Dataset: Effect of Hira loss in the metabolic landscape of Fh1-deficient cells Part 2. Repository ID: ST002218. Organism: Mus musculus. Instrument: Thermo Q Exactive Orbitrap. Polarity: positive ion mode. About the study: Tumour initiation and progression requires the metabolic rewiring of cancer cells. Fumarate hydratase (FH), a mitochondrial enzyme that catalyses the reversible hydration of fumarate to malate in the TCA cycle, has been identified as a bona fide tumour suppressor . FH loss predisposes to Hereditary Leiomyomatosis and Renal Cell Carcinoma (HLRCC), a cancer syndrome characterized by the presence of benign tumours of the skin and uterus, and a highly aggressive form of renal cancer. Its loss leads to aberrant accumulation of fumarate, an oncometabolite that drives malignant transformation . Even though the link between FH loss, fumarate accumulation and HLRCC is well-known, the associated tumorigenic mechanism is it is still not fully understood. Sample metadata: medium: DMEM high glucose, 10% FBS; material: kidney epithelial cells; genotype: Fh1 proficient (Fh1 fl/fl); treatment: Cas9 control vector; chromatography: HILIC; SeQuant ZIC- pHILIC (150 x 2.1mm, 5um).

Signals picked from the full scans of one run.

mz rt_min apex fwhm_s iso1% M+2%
132.113 4.66 4.3e5 10 - -
192.024 4.66 3.5e5 20 - -
478.264 4.66 3.4e5 53 - -
132.076 4.66 2.9e5 10 - -
132.129 4.66 2.8e5 8 - -
387.153 4.66 1.9e5 8 - -
118.065 4.66 1.8e5 5 - -
132.126 4.66 1.8e5 9 - -
104.053 4.68 1.1e6 6 - -
79.021 4.68 1.0e6 13 - -
193.095 4.68 8.8e5 39 - -
132.092 4.68 5.1e5 13 - -
320.181 4.68 3.6e5 15 - -
176.139 4.68 2.9e5 19 - -
462.096 4.68 2.0e5 9 - -
530.142 4.68 1.5e5 5 - -
164.092 4.71 3.5e5 28 - -
118.052 4.71 3.3e5 8 - -
371.217 4.71 1.3e5 50 - -
425.178 4.71 1.3e5 9 - -
257.074 4.71 1.2e5 14 - -
132.061 4.73 6.3e5 8 - -
172.060 4.73 5.5e5 21 - -
132.088 4.73 5.4e5 19 - -
132.144 4.73 4.4e5 9 - -
403.112 4.73 3.2e5 22 - -
133.099 4.75 8.2e5 10 - -
88.076 4.75 5.3e5 28 - -
291.070 4.75 4.5e5 14 - -
394.352 4.75 1.4e5 15 - -
248.149 4.77 4.4e5 19 - -
269.088 4.77 2.4e5 11 - -
195.122 4.77 1.9e5 6 - -
759.571 4.77 1.8e5 10 - -
129.066 4.77 1.8e5 16 - -
154.086 4.77 1.7e5 9 - -
172.133 4.77 1.2e5 10 - -
137.046 4.79 6.2e5 16 - -
132.145 4.79 2.4e5 10 - -
336.177 4.79 1.5e5 13 - -
410.184 4.79 1.4e5 25 - -
212.072 4.79 1.3e5 8 - -
268.104 4.79 1.2e5 10 - -
212.062 4.81 1.1e5 21 - -
148.043 4.83 1.2e6 6 - -
215.094 4.83 3.2e5 110 - -
200.176 4.83 2.2e5 10 - -
212.080 4.83 1.9e5 23 - -
212.010 4.83 1.4e5 10 - -
220.118 4.83 1.3e5 21 - -
285.119 4.83 1.2e5 11 - -
167.106 4.83 1.2e5 16 - -
150.107 4.85 3.3e5 6 - -
422.184 4.85 2.2e5 21 - -
338.138 4.85 1.3e5 10 - -
244.118 4.85 1.2e5 15 - -
240.170 4.85 1.2e5 11 - -
307.044 4.85 1.2e5 8 - -
105.052 4.85 1.2e5 7 - -
150.007 4.87 4.3e5 9 - -
227.114 4.87 4.2e5 30 - -
424.186 4.87 2.3e5 15 - -
135.036 4.87 2.1e5 6 - -
480.053 4.87 1.4e5 6 - -
521.335 4.87 1.4e5 19 - -
132.989 4.87 1.3e5 7 - -
150.051 4.89 1.2e6 6 - -
150.076 4.89 5.2e5 13 - -
133.026 4.89 3.8e5 10 - -
150.069 4.89 2.9e5 19 - -
150.037 4.89 2.3e5 15 - -
421.199 4.89 2.0e5 8 - -
438.151 4.89 1.8e5 21 - -
133.046 4.89 1.6e5 6 - -
79.021 4.91 1.1e6 24 - -
191.085 4.91 5.7e5 16 - -
227.064 4.91 4.9e5 20 - -
87.026 4.91 2.7e5 14 - -
212.109 4.91 2.2e5 95 - -
365.207 4.91 2.2e5 90 - -
209.069 4.91 2.1e5 21 - -
445.666 4.91 1.9e5 11 - -
143.081 4.91 1.6e5 19 - -
74.023 4.91 1.4e5 8 - -
214.099 4.94 5.6e5 175 - -
212.106 4.94 5.2e5 122 - -
236.073 4.94 4.4e5 71 - -
476.059 4.94 3.5e5 16 - -
478.056 4.94 3.4e5 18 - -
552.283 4.94 3.4e5 18 - -
461.138 4.94 2.9e5 39 - -
408.209 4.94 2.6e5 10 - -
275.103 4.94 2.6e5 80 - -
405.110 4.94 2.4e5 15 - -
160.097 4.94 2.0e5 23 - -
105.000 4.94 1.9e5 14 - -
212.181 4.94 1.8e5 10 - -
174.124 4.94 1.7e5 14 - -
787.602 4.94 1.4e5 14 - -
117.091 4.94 1.3e5 35 - -
